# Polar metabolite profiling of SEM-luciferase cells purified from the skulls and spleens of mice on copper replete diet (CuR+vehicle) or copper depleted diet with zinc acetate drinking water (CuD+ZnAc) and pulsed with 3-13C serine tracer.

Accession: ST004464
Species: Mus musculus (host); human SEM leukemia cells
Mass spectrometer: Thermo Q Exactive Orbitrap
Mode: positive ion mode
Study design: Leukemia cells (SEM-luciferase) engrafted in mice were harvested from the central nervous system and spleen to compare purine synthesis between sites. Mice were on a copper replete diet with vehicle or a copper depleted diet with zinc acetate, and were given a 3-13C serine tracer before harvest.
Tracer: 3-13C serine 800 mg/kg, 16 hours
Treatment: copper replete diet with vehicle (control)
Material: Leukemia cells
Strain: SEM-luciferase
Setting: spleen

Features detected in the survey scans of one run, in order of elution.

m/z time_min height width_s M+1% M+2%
675.642 1.65 3.1e5 9 - -
339.273 1.65 2.5e5 7 - -
932.595 1.65 1.8e5 8 - -
136.086 1.67 9.1e5 7 - -
97.076 1.67 8.6e5 3 - -
163.097 1.67 7.5e5 3 - -
888.539 1.67 6.3e5 16 43 -
166.097 1.67 5.9e5 8 - -
834.496 1.67 5.2e5 18 62 -
603.500 1.67 5.0e5 23 56 -
811.498 1.67 3.0e5 15 - -
298.335 1.67 2.5e5 40 - -
771.482 1.67 2.4e5 7 - -
100.509 1.67 1.7e5 7 - -
832.480 1.67 1.7e5 5 - -
902.546 1.69 8.1e5 12 54 -
858.497 1.69 3.0e5 12 - -
864.539 1.69 1.9e5 9 - -
880.560 1.71 8.7e5 24 62 -
902.365 1.71 6.6e5 10 - -
793.525 1.71 6.0e5 24 - -
930.398 1.71 5.8e5 7 53 -
774.510 1.71 4.7e5 38 - -
443.279 1.71 4.3e5 24 - -
943.395 1.71 3.2e5 8 - -
808.481 1.71 2.2e5 8 - -
616.142 1.73 8.0e5 11 58 -
810.493 1.73 6.8e5 20 - -
798.599 1.73 5.1e5 26 - -
702.505 1.73 5.0e5 37 - -
672.237 1.73 4.2e5 9 - -
778.541 1.73 3.9e5 30 - -
784.479 1.73 3.8e5 15 - -
762.497 1.73 3.7e5 14 - -
876.530 1.73 3.7e5 11 62 -
885.339 1.73 3.5e5 7 - -
691.280 1.73 3.4e5 11 - -
625.485 1.73 3.0e5 10 - -
786.494 1.73 2.9e5 16 - -
533.316 1.73 2.6e5 7 - -
385.254 1.73 2.0e5 9 - -
605.514 1.73 2.0e5 9 - -
442.338 1.73 1.9e5 38 - -
748.495 1.75 6.5e5 37 74 -
730.538 1.75 2.2e5 7 - -
343.279 1.75 1.9e5 16 - -
751.514 1.77 8.3e5 29 - -
87.398 1.77 7.6e5 25 - -
719.311 1.77 6.8e5 13 - -
90.064 1.77 6.1e5 19 - -
820.588 1.77 5.9e5 19 74 -
818.607 1.77 5.4e5 24 - -
878.543 1.77 5.3e5 15 59 -
84.618 1.77 5.2e5 26 - -
868.623 1.77 4.8e5 13 - -
87.509 1.77 3.9e5 19 - -
818.573 1.77 3.9e5 17 66 -
444.006 1.77 3.8e5 21 - -
863.535 1.77 2.8e5 13 - -
903.369 1.77 2.6e5 10 - -
601.484 1.77 2.6e5 14 - -
87.175 1.79 8.9e5 8 - -
90.066 1.79 8.7e5 19 - -
796.552 1.79 8.6e5 26 - -
432.246 1.79 7.2e5 9 - -
794.536 1.79 6.5e5 28 52 -
84.620 1.79 6.2e5 21 - -
89.842 1.79 6.0e5 19 - -
87.063 1.79 5.5e5 19 - -
87.091 1.79 5.1e5 6 - -
87.174 1.79 5.1e5 29 - -
716.489 1.79 5.1e5 19 - -
87.511 1.79 4.9e5 24 - -
84.396 1.79 4.7e5 26 - -
90.177 1.79 4.5e5 19 - -
87.287 1.79 4.3e5 19 - -
842.606 1.79 4.3e5 17 51 -
89.618 1.79 4.2e5 19 - -
89.616 1.79 3.8e5 18 - -
732.307 1.79 3.7e5 9 - -
89.840 1.79 3.6e5 19 - -
84.395 1.79 3.5e5 21 - -
90.176 1.79 3.4e5 18 - -
721.327 1.79 3.3e5 7 - -
828.520 1.79 3.2e5 14 - -
882.572 1.79 3.1e5 20 - -
87.285 1.79 3.1e5 16 - -
81.618 1.79 3.1e5 13 - -
798.565 1.79 2.9e5 15 - -
89.953 1.79 2.9e5 11 - -
676.269 1.79 2.9e5 9 - -
520.321 1.79 2.6e5 8 - -
824.583 1.79 2.4e5 8 - -
89.952 1.79 2.4e5 8 - -
822.568 1.79 2.1e5 7 - -
84.507 1.81 8.7e5 26 - -
766.539 1.81 8.3e5 32 43 -
84.283 1.81 8.0e5 21 - -
87.061 1.81 4.5e5 29 - -
700.494 1.81 4.0e5 29 - -
357.198 1.81 3.1e5 19 - -
749.588 1.81 3.0e5 7 - -
824.621 1.81 2.9e5 19 - -
706.505 1.82 8.7e5 18 41 -
369.219 1.82 8.4e5 10 - -
741.492 1.82 7.1e5 34 - -
217.116 1.82 6.6e5 7 - -
505.381 1.82 6.3e5 26 - -
765.493 1.82 5.9e5 29 - -
312.314 1.82 5.7e5 26 - -
730.504 1.82 5.6e5 29 - -
719.544 1.82 5.0e5 28 - -
447.970 1.82 4.8e5 21 - -
700.539 1.82 4.7e5 21 - -
483.034 1.82 4.6e5 18 - -
731.573 1.82 4.6e5 18 - -
508.934 1.82 4.4e5 25 - -
572.402 1.82 4.3e5 20 - -
816.591 1.82 4.2e5 16 - -
429.264 1.82 4.0e5 24 - -
333.153 1.82 3.9e5 9 - -
255.116 1.82 3.7e5 22 - -
512.382 1.82 3.4e5 31 - -
800.583 1.82 3.2e5 16 - -
340.232 1.84 7.8e5 23 - -
299.150 1.84 6.9e5 23 - -
484.355 1.84 6.8e5 23 - -
538.485 1.84 5.4e5 21 - -
474.982 1.84 4.9e5 24 - -
720.520 1.84 4.4e5 18 - -
558.165 1.84 4.0e5 24 - -
616.429 1.84 3.8e5 13 - -
484.919 1.84 3.8e5 40 - -
237.107 1.84 3.4e5 11 - -
556.408 1.84 3.3e5 15 - -
295.179 1.84 3.3e5 24 - -
269.203 1.84 3.3e5 26 - -
293.164 1.84 3.1e5 23 - -
78.173 1.84 3.1e5 13 - -
335.265 1.84 3.0e5 7 - -
175.097 1.86 4.5e5 7 - -
822.604 1.86 3.9e5 18 - -
467.151 1.86 3.6e5 10 - -
370.312 1.86 3.5e5 51 - -
372.219 1.86 2.8e5 11 - -
437.286 1.86 2.6e5 8 - -
780.558 1.88 7.0e5 31 - -
862.598 1.88 6.9e5 29 48 -
332.317 1.88 5.5e5 50 - -
776.526 1.88 5.3e5 41 58 -
463.337 1.88 4.8e5 22 - -
528.377 1.88 4.7e5 25 - -
343.171 1.88 4.5e5 20 - -
468.360 1.88 4.2e5 30 - -
78.174 1.88 4.0e5 16 - -
400.284 1.88 3.8e5 26 - -
844.623 1.88 3.7e5 18 - -
277.191 1.88 3.4e5 22 - -
742.541 1.88 3.2e5 15 - -
87.623 1.88 2.6e5 14 - -
384.255 1.88 2.4e5 14 - -
81.617 1.88 2.2e5 11 - -
366.281 1.90 7.7e5 28 - -
440.332 1.90 7.1e5 24 - -
396.310 1.90 6.8e5 24 - -
395.270 1.90 6.5e5 23 - -
718.504 1.90 5.5e5 33 51 -
815.603 1.90 5.5e5 29 - -
322.245 1.90 5.4e5 24 - -
728.525 1.90 5.4e5 48 - -
701.524 1.90 5.3e5 23 - -
797.556 1.90 5.1e5 30 - -
380.317 1.90 4.6e5 34 - -
275.104 1.90 4.6e5 13 - -
384.276 1.90 4.4e5 6 - -
840.594 1.90 4.2e5 24 - -
754.505 1.90 4.1e5 34 - -
368.245 1.90 3.8e5 20 - -
722.563 1.90 3.3e5 15 - -
583.221 1.90 3.0e5 7 - -
754.537 1.92 5.8e5 48 - -
482.294 1.92 3.6e5 25 - -
384.291 1.92 3.1e5 29 - -
498.070 1.94 3.2e5 8 - -
326.364 1.94 2.4e5 7 - -
497.313 1.96 8.7e5 21 - -
502.010 1.96 8.0e5 26 - -
892.949 1.96 6.3e5 25 43 -
428.347 1.96 4.4e5 22 - -
453.342 1.96 4.3e5 23 - -
267.187 1.96 4.2e5 31 - -
460.243 1.96 4.0e5 22 - -
478.354 1.96 3.6e5 24 - -
191.106 1.96 3.1e5 6 - -
730.539 1.96 2.5e5 7 - -
533.353 1.96 2.4e5 8 - -
426.334 1.98 8.6e5 23 - -
291.243 1.98 6.8e5 26 - -
355.997 1.98 5.1e5 17 - -
424.341 1.98 4.8e5 33 - -
872.966 1.98 4.2e5 17 - -
382.276 1.98 4.2e5 23 - -
475.975 1.98 3.9e5 24 - -
530.254 1.98 3.7e5 19 - -
781.562 1.98 3.6e5 22 - -
470.941 1.98 3.2e5 19 - -
443.015 2.00 7.7e5 25 - -
272.214 2.00 5.8e5 21 - -
350.289 2.00 4.4e5 34 - -
478.935 2.00 3.7e5 21 - -
388.192 2.02 2.7e5 15 - -
126.102 2.04 8.9e5 8 - -
254.205 2.04 4.0e5 32 - -
462.940 2.04 3.8e5 10 - -
392.234 2.04 3.8e5 23 - -
795.540 2.04 2.7e5 6 - -
163.097 2.05 8.1e5 8 - -
168.112 2.05 7.2e5 10 - -
321.228 2.05 7.1e5 24 - -
217.116 2.07 8.6e5 11 - -
336.296 2.07 7.6e5 25 - -
165.113 2.07 7.1e5 6 - -
166.097 2.07 6.8e5 10 - -
308.268 2.07 6.6e5 24 - -
332.135 2.07 6.2e5 16 - -
328.991 2.07 5.9e5 28 - -
150.102 2.07 4.6e5 24 - -
207.122 2.07 4.4e5 25 - -
305.236 2.07 4.0e5 23 - -
227.161 2.07 3.8e5 18 - -
109.101 2.07 3.8e5 39 - -
564.325 2.07 3.6e5 14 - -
335.265 2.07 3.6e5 9 - -
344.227 2.07 3.4e5 13 - -
242.207 2.07 3.2e5 52 - -
371.307 2.07 2.9e5 10 - -
315.111 2.09 8.2e5 17 - -
386.213 2.09 7.3e5 26 - -
522.322 2.09 6.9e5 23 - -
326.994 2.09 6.1e5 26 - -
352.289 2.09 5.6e5 25 - -
300.205 2.09 5.1e5 24 - -
258.199 2.09 4.4e5 24 - -
256.221 2.09 4.3e5 41 - -
350.310 2.09 4.2e5 32 - -
317.266 2.09 4.0e5 22 - -
570.423 2.09 3.7e5 41 - -
293.186 2.09 3.7e5 23 - -
209.115 2.09 3.5e5 30 - -
322.281 2.09 3.4e5 21 - -
544.305 2.09 3.2e5 13 - -
517.088 2.09 3.2e5 13 - -
333.153 2.09 2.9e5 8 - -
386.307 2.09 2.8e5 9 - -
356.263 2.09 2.6e5 16 - -
379.276 2.09 2.6e5 16 - -
275.223 2.11 8.4e5 17 - -
266.068 2.11 7.9e5 17 - -
180.174 2.11 7.8e5 18 - -
476.277 2.11 6.8e5 16 - -
398.304 2.11 5.8e5 20 - -
790.503 2.11 5.3e5 36 - -
250.057 2.11 5.1e5 14 - -
294.216 2.11 4.4e5 21 - -
163.147 2.11 4.3e5 21 - -
265.074 2.11 3.8e5 20 - -
225.193 2.11 3.6e5 15 - -
324.224 2.11 3.4e5 15 - -
415.189 2.11 3.4e5 15 - -
461.180 2.11 3.4e5 7 - -
197.153 2.11 3.1e5 14 - -
191.142 2.11 2.9e5 20 - -
72.080 2.11 2.8e5 68 - -
279.170 2.11 2.5e5 10 - -
209.152 2.13 8.8e5 23 - -
211.167 2.13 8.4e5 23 - -
370.276 2.13 8.0e5 17 - -
192.137 2.13 7.4e5 21 - -
242.170 2.13 6.8e5 26 - -
368.260 2.13 6.8e5 14 - -
208.167 2.13 6.1e5 24 - -
520.300 2.13 5.3e5 20 - -
81.044 2.13 5.1e5 63 - -
286.191 2.13 5.0e5 23 - -
250.171 2.13 4.7e5 17 - -
191.163 2.13 4.7e5 16 - -
384.276 2.13 4.2e5 11 - -
240.191 2.13 3.8e5 25 - -
314.184 2.13 3.8e5 18 - -
181.158 2.13 3.8e5 25 - -
354.268 2.13 3.5e5 18 - -
310.210 2.13 3.3e5 22 - -
424.319 2.13 3.2e5 15 - -
255.153 2.13 2.9e5 16 - -
184.169 2.13 2.9e5 23 - -
348.048 2.13 2.8e5 13 - -
445.026 2.15 5.9e5 13 - -
619.130 2.15 5.4e5 28 - -
236.043 2.15 5.1e5 13 - -
103.086 2.15 4.6e5 8 - -
195.137 2.15 4.4e5 17 - -
125.082 2.15 3.8e5 23 - -
288.218 2.15 3.8e5 21 - -
269.130 2.15 3.6e5 22 - -
191.106 2.15 3.5e5 6 - -
326.239 2.15 3.5e5 14 - -
284.176 2.15 3.5e5 7 - -
301.273 2.15 3.1e5 20 - -
181.121 2.15 3.1e5 8 - -
302.221 2.15 2.4e5 8 - -
118.065 2.17 6.4e5 30 - -
296.231 2.17 5.4e5 17 - -
295.200 2.17 5.3e5 21 - -
304.288 2.17 4.3e5 49 - -
303.235 2.17 4.0e5 21 - -
219.054 2.17 3.6e5 22 - -
376.193 2.17 3.5e5 11 - -
274.249 2.17 3.2e5 41 - -
121.101 2.17 3.2e5 17 - -
240.155 2.17 2.9e5 5 - -
273.159 2.17 2.8e5 9 - -
340.195 2.17 2.7e5 11 - -
316.209 2.17 2.7e5 10 - -
372.240 2.17 2.5e5 9 - -
302.184 2.19 7.9e5 16 - -
316.234 2.19 6.6e5 16 - -
216.156 2.19 6.5e5 11 - -
224.025 2.19 5.8e5 8 - -
258.162 2.19 5.5e5 16 - -
360.258 2.19 5.0e5 15 - -
328.095 2.19 4.6e5 40 - -
261.209 2.19 4.2e5 8 - -
314.221 2.19 4.1e5 20 - -
167.106 2.19 4.0e5 23 - -
386.270 2.19 3.9e5 11 - -
303.216 2.19 3.6e5 13 - -
288.243 2.19 3.2e5 22 - -
155.106 2.19 3.2e5 38 - -
233.074 2.19 3.1e5 10 - -
239.135 2.19 3.1e5 56 - -
327.187 2.19 3.0e5 17 - -
153.090 2.19 3.0e5 18 - -
159.148 2.19 2.6e5 52 - -
388.286 2.19 2.5e5 6 - -
180.101 2.21 7.3e5 21 - -
228.155 2.21 4.3e5 20 - -
328.219 2.21 4.2e5 16 - -
211.095 2.21 3.9e5 14 - -
308.941 2.21 3.8e5 28 - -
274.193 2.21 3.3e5 34 - -
342.248 2.21 3.3e5 15 - -
358.242 2.21 2.7e5 10 - -
749.499 2.21 2.6e5 18 - -
244.148 2.21 2.6e5 22 - -
231.166 2.21 2.3e5 16 - -
123.080 2.23 5.9e5 20 - -
287.223 2.23 3.9e5 20 - -
384.255 2.23 3.3e5 15 - -
306.252 2.23 2.8e5 113 - -
256.148 2.23 2.8e5 6 - -
666.235 2.23 2.7e5 9 - -
781.561 2.23 2.6e5 53 - -
857.558 2.23 2.2e5 8 - -
120.080 2.23 2.0e5 16 - -
184.132 2.25 3.5e5 22 - -
156.076 2.25 3.4e5 9 - -
223.151 2.25 2.7e5 10 - -
453.317 2.25 2.6e5 12 - -
115.086 2.27 6.7e5 15 - -
110.071 2.27 5.3e5 22 - -
117.065 2.27 5.2e5 12 - -
144.112 2.27 4.7e5 12 - -
155.092 2.27 4.4e5 12 - -
145.097 2.27 3.9e5 9 - -
169.108 2.27 3.7e5 12 - -
325.956 2.27 3.4e5 14 - -
194.103 2.27 3.0e5 11 - -
126.066 2.27 2.9e5 9 - -
148.086 2.27 2.8e5 14 - -
254.088 2.28 5.1e5 18 - -
207.055 2.28 4.0e5 18 - -
186.148 2.28 2.6e5 10 - -
436.316 2.28 2.5e5 31 - -
193.143 2.30 8.2e5 18 - -
156.138 2.30 4.8e5 22 - -
164.066 2.30 4.4e5 47 - -
138.102 2.30 4.1e5 13 - -
152.081 2.30 3.7e5 13 - -
489.060 2.30 3.7e5 10 - -
340.243 2.30 3.1e5 22 - -
127.086 2.30 2.9e5 12 - -
247.160 2.30 2.6e5 20 - -
117.102 2.30 2.4e5 38 - -
125.015 2.30 2.4e5 15 - -
568.958 2.30 2.2e5 10 - -
114.110 2.30 2.2e5 38 - -
196.096 2.32 5.3e5 21 - -
158.117 2.32 2.6e5 38 - -
146.117 2.32 2.4e5 13 - -
700.494 2.32 2.2e5 13 - -
